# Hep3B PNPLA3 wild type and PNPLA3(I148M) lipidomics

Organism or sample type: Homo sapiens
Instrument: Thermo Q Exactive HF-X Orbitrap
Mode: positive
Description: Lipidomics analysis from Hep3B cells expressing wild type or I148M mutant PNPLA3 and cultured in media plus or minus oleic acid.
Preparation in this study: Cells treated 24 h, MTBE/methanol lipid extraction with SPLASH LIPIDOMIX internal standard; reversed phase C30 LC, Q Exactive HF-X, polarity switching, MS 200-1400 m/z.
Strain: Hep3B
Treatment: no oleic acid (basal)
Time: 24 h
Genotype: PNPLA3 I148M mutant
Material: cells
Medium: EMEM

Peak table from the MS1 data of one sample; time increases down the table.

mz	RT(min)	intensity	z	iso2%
607.3909	10.47	5.3e5	-	-
1567.1130	10.47	5.2e5	1	-
791.5397	10.48	1.2e6	-	-
745.6558	10.48	1.1e6	-	-
794.5045	10.48	9.2e5	-	-
647.6461	10.48	7.6e5	-	-
1531.0913	10.48	6.6e5	-	-
722.5698	10.48	6.4e5	-	-
311.2578	10.48	6.4e5	-	-
1506.0834	10.48	6.3e5	-	-
762.6725	10.48	5.9e5	-	-
724.6050	10.48	5.3e5	-	-
338.3414	10.48	5.2e5	-	-
835.5879	10.50	8.7e5	-	-
859.6037	10.50	8.5e5	-	-
800.5912	10.50	7.4e5	-	-
808.5097	10.50	7.0e5	-	-
813.4970	10.50	6.2e5	-	-
709.6913	10.50	5.2e5	-	-
615.4866	10.51	8.8e5	-	-
756.4739	10.51	8.4e5	-	-
740.5576	10.51	8.4e5	-	-
690.5419	10.51	8.3e5	-	-
673.5300	10.51	5.4e5	-	-
790.5909	10.51	5.1e5	-	-
483.4088	10.51	5.0e5	-	-
1557.1034	10.51	4.9e5	-	-
613.5192	10.53	6.3e6	1	-
748.5108	10.53	3.5e6	1	-
873.5500	10.53	2.2e6	1	-
742.5298	10.53	2.1e6	-	-
611.5031	10.53	1.2e6	-	-
1500.0976	10.53	8.9e5	1	-
1505.0820	10.53	5.4e5	-	-
890.5757	10.54	6.5e6	1	19
639.5334	10.54	1.5e6	1	-
766.5658	10.54	1.1e6	-	-
917.5964	10.54	1.1e6	-	-
1478.1158	10.57	2.0e6	1	-
659.5119	10.57	6.5e5	-	-
1459.1236	10.59	2.0e6	1	-
916.5903	10.59	1.7e6	-	-
1455.0891	10.59	1.2e6	1	-
1076.8399	10.59	9.4e5	2	-
836.5440	10.59	9.3e5	-	-
743.5352	10.59	6.9e5	-	-
571.4615	10.59	6.5e5	-	-
1428.1232	10.60	2.6e6	1	39
703.9215	10.60	1.8e6	-	-
1433.1066	10.60	1.5e6	1	-
722.5476	10.60	1.4e6	2	-
1483.1208	10.60	1.1e6	1	95
741.5590	10.60	7.1e5	-	-
313.3210	10.60	5.1e5	-	-
1445.1280	10.62	4.5e6	1	57
685.5658	10.62	2.9e6	1	-
668.6181	10.62	2.3e6	-	-
1467.1008	10.62	1.1e6	1	-
716.5535	10.62	7.8e5	-	-
781.5144	10.62	7.5e5	-	-
742.5614	10.63	6.9e6	1	-
709.0641	10.63	5.4e6	-	-
710.0790	10.63	2.5e6	-	-
699.1411	10.63	2.4e6	-	-
1480.1210	10.63	9.3e5	-	-
698.1477	10.65	5.4e6	-	-
703.4604	10.65	1.6e6	-	-
703.7109	10.65	1.3e6	-	-
812.5437	10.66	5.5e6	1	-
376.3950	10.66	4.9e6	-	-
569.5416	10.66	4.5e6	-	-
703.6667	10.66	2.2e6	-	-
688.4912	10.66	1.4e6	-	-
1548.1218	10.66	1.4e6	1	-
818.5912	10.66	1.2e6	-	-
365.3048	10.66	7.9e5	-	-
661.5294	10.68	2.6e6	-	-
563.5036	10.68	2.5e6	1	-
850.6048	10.68	1.8e6	-	-
703.4403	10.68	1.2e6	-	-
1537.1027	10.68	9.8e5	-	-
667.6142	10.69	6.2e6	-	-
665.6557	10.69	5.9e6	1	-
702.6520	10.69	3.6e6	-	-
776.5824	10.69	3.6e6	1	-
908.6166	10.69	2.8e6	1	-
729.6610	10.69	2.8e6	-	-
1588.1302	10.69	2.6e6	1	-
1562.1141	10.69	2.5e6	1	-
745.6558	10.69	2.3e6	-	-
558.4854	10.69	1.8e6	-	-
201.6384	10.69	1.6e6	-	-
201.6439	10.69	1.4e6	-	-
1586.1100	10.69	1.0e6	-	-
201.8942	10.69	8.7e5	-	-
844.5260	10.71	4.3e6	1	-
799.9180	10.71	4.0e6	-	-
813.3094	10.71	3.8e6	1	-
800.9082	10.71	2.0e6	-	-
1410.1102	10.72	2.5e6	1	-
